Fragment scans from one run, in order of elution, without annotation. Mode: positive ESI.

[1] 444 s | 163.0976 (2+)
54.0341[100] 55.0545[19] 57.0701[49] 57.1654[2] 66.0755[2] 67.5622[2] 69.1212[2] 81.0447[72] 83.0855[3] 89.0596[48]
96.2877[2] 97.0489[2] 101.0961[9] 107.0701[5] 108.7341[2] 115.1691[2] 117.8704[2] 122.0712[59] 126.7507[3] 136.0871[4]
140.0817[3] 163.0977[33]

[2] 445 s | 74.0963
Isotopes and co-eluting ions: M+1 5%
74.0600[1] 74.0964[100]

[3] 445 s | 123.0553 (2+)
78.0338[1] 80.0494[10] 82.0525[68] 96.0443[2] 106.0287[1] 110.7910[1] 123.0552[100]

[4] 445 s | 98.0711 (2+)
54.0342[19] 55.0545[9] 56.0498[34] 57.0212[3] 57.0450[24] 68.0496[3] 69.0574[10] 70.0652[81] 71.0604[3] 71.0855[2]
79.0542[9] 81.0447[67] 81.0699[16] 83.0728[2] 98.0713[100]

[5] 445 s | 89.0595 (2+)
52.6740[4] 59.5289[4] 66.8479[5] 67.8457[4] 71.0685[10] 72.0444[11] 72.5597[4] 85.7657[4] 89.0597[100] 90.8781[5]
91.6215[5] 104.6050[5]

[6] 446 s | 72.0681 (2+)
55.0545[100] 57.0575[55]

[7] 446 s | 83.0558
54.0342[2] 55.0545[27] 56.0134[7] 56.0498[100]

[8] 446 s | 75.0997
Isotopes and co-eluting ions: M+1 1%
58.0290[1] 75.0997[100]

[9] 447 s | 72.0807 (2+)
55.0420[1] 55.0545[1] 72.0808[100]

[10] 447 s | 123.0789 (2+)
78.0338[2] 80.0494[25] 82.0525[100] 96.0443[6] 106.0286[3] 123.0788[4]

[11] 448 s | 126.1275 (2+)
55.0545[2] 56.0498[6] 58.0653[1] 59.0606[2] 67.0543[1] 68.0495[1] 70.0652[3] 71.0855[1] 72.0807[3] 81.0447[2]
81.0698[2] 82.0651[3] 83.0854[1] 84.0556[1] 84.0807[6] 85.0396[2] 85.0760[2] 96.0807[2] 97.0885[5] 98.0964[4]
109.0760[3] 126.1277[100]

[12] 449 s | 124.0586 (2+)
73.8312[10] 81.0698[11] 82.0525[17] 83.0239[8] 83.0559[32] 83.0603[67] 124.0586[100]

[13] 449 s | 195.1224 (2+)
58.0654[2] 70.0652[2] 72.0808[7] 81.0700[2] 89.0597[100] 96.0807[2] 98.0965[12] 107.0703[3] 108.0808[4] 110.0965[11]
121.1012[2] 122.0964[2] 124.1121[21] 133.0859[13] 135.1167[2] 137.0960[2] 138.1278[5] 150.1277[13] 152.1071[2] 152.1434[12]
154.1499[2] 178.1593[4]

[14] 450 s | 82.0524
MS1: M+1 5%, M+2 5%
54.0342[30] 55.0375[64] 67.0291[8] 82.0525[100]

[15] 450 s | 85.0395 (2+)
85.0396[100] 85.0760[3]

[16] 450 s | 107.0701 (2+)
51.4301[1] 55.1492[2] 63.0443[3] 66.0340[100] 77.5907[2] 79.0541[8] 85.0266[2] 89.0597[37] 89.1182[2] 91.0541[10]
92.3027[2] 96.0572[1] 105.0698[2] 105.2620[2] 117.6349[2] 119.0602[2]

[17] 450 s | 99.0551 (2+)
54.0341[2] 55.0374[2] 56.0498[11] 57.0450[22] 57.0531[6] 57.0575[6] 58.0290[24] 58.0528[9] 58.0654[2] 59.0606[1]
70.0652[8] 71.0604[13] 71.0685[12] 72.0444[25] 79.0542[1] 81.0447[4] 81.0698[5] 82.0480[12] 82.0651[4] 82.0733[2]
84.0555[2] 99.0553[100]

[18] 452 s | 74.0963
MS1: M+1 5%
74.0964[100]

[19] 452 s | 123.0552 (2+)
78.0338[1] 80.0494[9] 82.0525[33] 96.0443[2] 106.0287[1] 123.0552[100]

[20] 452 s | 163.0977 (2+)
54.0341[100] 55.0545[14] 57.0701[62] 61.1505[2] 73.2077[2] 81.0447[76] 82.0459[3] 83.0856[4] 89.0597[56] 101.0962[6]
102.8244[2] 103.3673[2] 104.0525[2] 107.0700[8] 107.2333[2] 118.9675[2] 120.0561[2] 122.0713[65] 130.5511[2] 140.0819[5]
163.0979[33] 167.7053[3]

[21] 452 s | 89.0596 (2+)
50.2882[4] 68.3322[3] 71.0685[9] 71.4790[4] 72.0443[24] 89.0596[100] 94.3067[4] 99.4208[4]

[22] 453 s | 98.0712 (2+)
53.0389[1] 54.0341[18] 55.0545[3] 56.0498[21] 57.0212[3] 57.0450[24] 68.0495[2] 69.0573[6] 70.0651[44] 71.0604[3]
71.0855[1] 79.0542[5] 81.0447[69] 81.0698[9] 83.0728[1] 98.0712[100]

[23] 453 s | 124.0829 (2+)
82.0525[1] 83.0559[2] 83.0603[5] 124.0869[100]

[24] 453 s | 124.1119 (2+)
79.0542[11] 81.0527[15] 81.0699[27] 82.0525[27] 83.0239[15] 83.0560[36] 83.0603[85] 96.0807[10] 124.1121[100]

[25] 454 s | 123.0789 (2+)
80.0494[39] 82.0525[100] 96.0443[9] 106.0287[3] 123.0788[5]

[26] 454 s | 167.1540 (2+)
68.0495[1] 70.0651[3] 72.0808[7] 79.0542[1] 80.0494[1] 81.0699[2] 94.0650[1] 95.0853[2] 96.0807[16] 98.0964[5]
107.0729[1] 110.0964[1] 112.1120[2] 122.0964[20] 124.1121[12] 125.0821[27] 125.1073[2] 126.1276[1] 135.1041[2] 139.1229[2]
150.1277[22] 167.1542[100]

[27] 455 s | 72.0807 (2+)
55.0419[1] 55.0545[1] 72.0808[100]

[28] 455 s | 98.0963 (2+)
54.0342[6] 55.0545[3] 56.0498[12] 57.0212[1] 57.0450[7] 68.0495[1] 69.0574[4] 70.0652[28] 71.0604[1] 71.0855[1]
79.0542[3] 81.0447[22] 81.0699[6] 83.0729[1] 98.0964[100]

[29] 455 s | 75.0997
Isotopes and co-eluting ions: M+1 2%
58.0289[1] 75.0998[100]

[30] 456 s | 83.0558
55.0545[27] 56.0134[2] 56.0498[100]

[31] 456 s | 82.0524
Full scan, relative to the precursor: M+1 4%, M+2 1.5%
54.0341[15] 55.0375[64] 75.0069[6] 82.0526[100]

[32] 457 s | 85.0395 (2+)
85.0396[100] 91.6223[1]

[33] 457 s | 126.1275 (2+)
55.0545[2] 56.0497[5] 58.0654[1] 59.0606[1] 67.0543[1] 69.0699[1] 70.0652[2] 71.0855[1] 72.0807[2] 79.0542[1]
81.0447[1] 81.0698[3] 82.0651[2] 83.0854[1] 84.0807[6] 85.0395[1] 85.0759[1] 96.0806[1] 97.0886[5] 98.0964[3]
109.0760[1] 126.1277[100]

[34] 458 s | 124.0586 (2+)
68.0495[3] 79.0541[7] 80.0493[3] 81.0528[8] 81.0698[13] 82.0525[7] 83.0239[5] 83.0559[12] 83.0603[23] 94.0650[3]
95.0728[4] 96.0807[7] 97.0477[2] 124.0586[100]

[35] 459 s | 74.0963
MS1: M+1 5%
74.0964[100]

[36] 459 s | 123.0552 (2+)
78.0338[1] 80.0494[9] 82.0525[6] 96.0443[2] 106.0287[1] 123.0552[100]

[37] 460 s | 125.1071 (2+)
55.0545[1] 56.0497[1] 68.0494[1] 70.0651[2] 80.0494[1] 80.0574[1] 81.0697[1] 82.0651[2] 82.0731[2] 83.0351[1]
83.0603[3] 84.0443[1] 84.0636[2] 84.0807[17] 96.0806[2] 97.0760[3] 97.0841[1] 108.0808[4] 110.0837[2] 125.1073[100]

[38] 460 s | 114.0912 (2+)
55.0545[2] 57.0337[1] 58.0654[4] 60.0558[1] 68.0495[1] 69.0699[4] 70.0651[10] 71.0491[1] 71.0685[1] 72.0443[1]
72.0808[16] 74.0474[1] 79.0542[5] 86.0599[5] 86.0963[3] 96.0807[5] 97.0648[3] 97.0841[2] 114.0913[100]

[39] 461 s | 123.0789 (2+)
78.0337[4] 80.0494[70] 82.0525[100] 96.0443[17] 106.0287[7] 123.0790[5]

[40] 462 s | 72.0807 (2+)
55.0420[1] 55.0545[1] 57.0575[1] 72.0808[100]

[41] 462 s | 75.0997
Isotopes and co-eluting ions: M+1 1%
58.0290[1] 75.0998[100]

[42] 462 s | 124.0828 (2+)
73.8305[16] 81.0528[19] 81.0699[38] 82.0525[33] 83.0239[23] 83.0559[46] 83.0603[100] 96.0805[12]

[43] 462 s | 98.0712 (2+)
53.0389[2] 54.0341[16] 55.0545[8] 56.0497[43] 57.0212[3] 57.0450[23] 68.0495[4] 69.0573[12] 70.0651[94] 71.0604[3]
71.0855[4] 79.0542[10] 81.0447[67] 81.0698[20] 98.0712[100]

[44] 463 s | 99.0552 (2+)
54.0341[3] 55.0374[4] 55.0545[1] 56.0497[13] 56.0579[2] 57.0450[29] 57.0531[8] 58.0290[31] 58.0527[3] 58.0653[3]
70.0607[2] 70.0651[9] 71.0604[18] 71.0685[18] 72.0444[21] 80.0575[3] 81.0447[3] 81.0698[4] 82.0480[11] 82.0651[5]
82.0732[4] 99.0552[100]

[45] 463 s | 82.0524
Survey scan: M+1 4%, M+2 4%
54.0341[32] 55.0375[79] 67.0291[33] 82.0525[100]

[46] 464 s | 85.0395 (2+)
85.0396[100] 85.0760[3]

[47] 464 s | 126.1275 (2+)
55.0545[3] 56.0498[6] 58.0654[1] 59.0606[1] 67.0543[1] 69.0699[1] 70.0652[2] 71.0855[1] 72.0808[2] 79.0542[1]
81.0447[1] 81.0698[3] 82.0651[3] 83.0855[1] 84.0807[6] 85.0396[1] 85.0761[1] 96.0807[2] 97.0886[4] 98.0963[4]
109.0760[3] 126.1277[100]

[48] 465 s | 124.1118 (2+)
79.0542[12] 81.0527[15] 81.0699[23] 82.0525[17] 83.0239[15] 83.0559[28] 83.0603[56] 96.0806[11] 124.1120[100]

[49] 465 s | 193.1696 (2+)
69.9924[1] 70.0651[2] 72.0807[2] 96.0807[1] 108.0807[5] 110.0964[1] 122.0963[4] 123.1040[1] 124.1120[1] 136.1120[1]
148.1120[3] 150.1277[93] 152.1433[100] 176.1432[1] 193.1698[18]

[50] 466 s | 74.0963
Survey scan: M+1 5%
74.0964[100]

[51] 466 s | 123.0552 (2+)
78.0338[1] 80.0494[10] 82.0525[27] 96.0443[2] 106.0286[1] 123.0552[100]

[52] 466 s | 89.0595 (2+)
50.2776[3] 53.0824[2] 53.1522[3] 53.2432[3] 58.0290[12] 62.0715[2] 63.4839[2] 69.1093[3] 71.0685[7] 72.0444[18]
73.3613[3] 89.0596[100]

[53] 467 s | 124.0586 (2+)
68.0495[3] 79.0542[6] 80.0494[3] 81.0528[7] 81.0699[9] 82.0525[5] 83.0240[6] 83.0560[9] 83.0603[19] 94.0651[2]
96.0807[5] 109.0886[2] 124.0586[100]

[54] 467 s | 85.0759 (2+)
85.0396[100] 85.0760[4]

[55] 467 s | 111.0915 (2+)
55.0546[1] 68.0495[1] 68.9972[1] 69.0699[1] 70.0400[1] 70.0652[14] 83.0603[2] 84.0807[1] 94.0651[1] 96.0681[1]
111.0916[100]

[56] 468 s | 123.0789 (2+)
78.0337[4] 80.0494[48] 82.0525[100] 96.0443[10] 106.0286[3] 123.0787[5]

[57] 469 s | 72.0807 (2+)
55.0419[1] 55.0545[1] 72.0808[100]

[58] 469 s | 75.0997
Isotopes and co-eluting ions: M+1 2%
58.0290[1] 75.0998[100]

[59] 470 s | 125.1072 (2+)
55.0545[1] 56.0497[1] 69.0699[1] 70.0651[2] 79.0541[1] 80.0494[1] 80.0575[1] 81.0698[1] 82.0651[3] 82.0732[1]
83.0350[1] 83.0558[1] 83.0603[5] 84.0444[1] 84.0637[3] 84.0807[16] 96.0806[1] 97.0759[4] 98.0963[1] 108.0807[3]
110.0837[1] 125.1072[100]

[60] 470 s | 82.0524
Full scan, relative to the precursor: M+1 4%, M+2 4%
54.0340[24] 55.0375[89] 60.0584[23] 82.0525[100]

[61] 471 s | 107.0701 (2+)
59.2068[2] 64.0932[2] 66.0339[100] 74.2398[3] 75.1314[2] 79.0541[13] 89.0596[60] 91.0541[4] 95.2569[3] 110.1223[2]
116.0161[3] 117.1908[3]

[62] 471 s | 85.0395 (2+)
68.0495[1] 85.0396[100]

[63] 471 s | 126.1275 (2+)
55.0545[3] 56.0498[6] 58.0653[1] 67.0543[1] 68.0495[1] 70.0651[2] 71.0855[1] 72.0808[3] 79.0541[1] 81.0446[1]
81.0698[3] 82.0650[3] 83.0854[1] 84.0807[6] 85.0395[1] 85.0759[1] 96.0807[1] 97.0886[4] 98.0964[4] 108.0806[1]
109.0759[2] 126.1277[100]

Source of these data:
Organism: Mus musculus
Acquired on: Thermo Exactive Plus Orbitrap
Run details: genotype: wild type; treatment: cystine starvation; method: HILIC, positive mode; material: bone marrow-derived macrophages; time: 9 h; chromatography: HILIC; XBridge BEH Amide (150 x 2.1mm, 2.5um)
Title: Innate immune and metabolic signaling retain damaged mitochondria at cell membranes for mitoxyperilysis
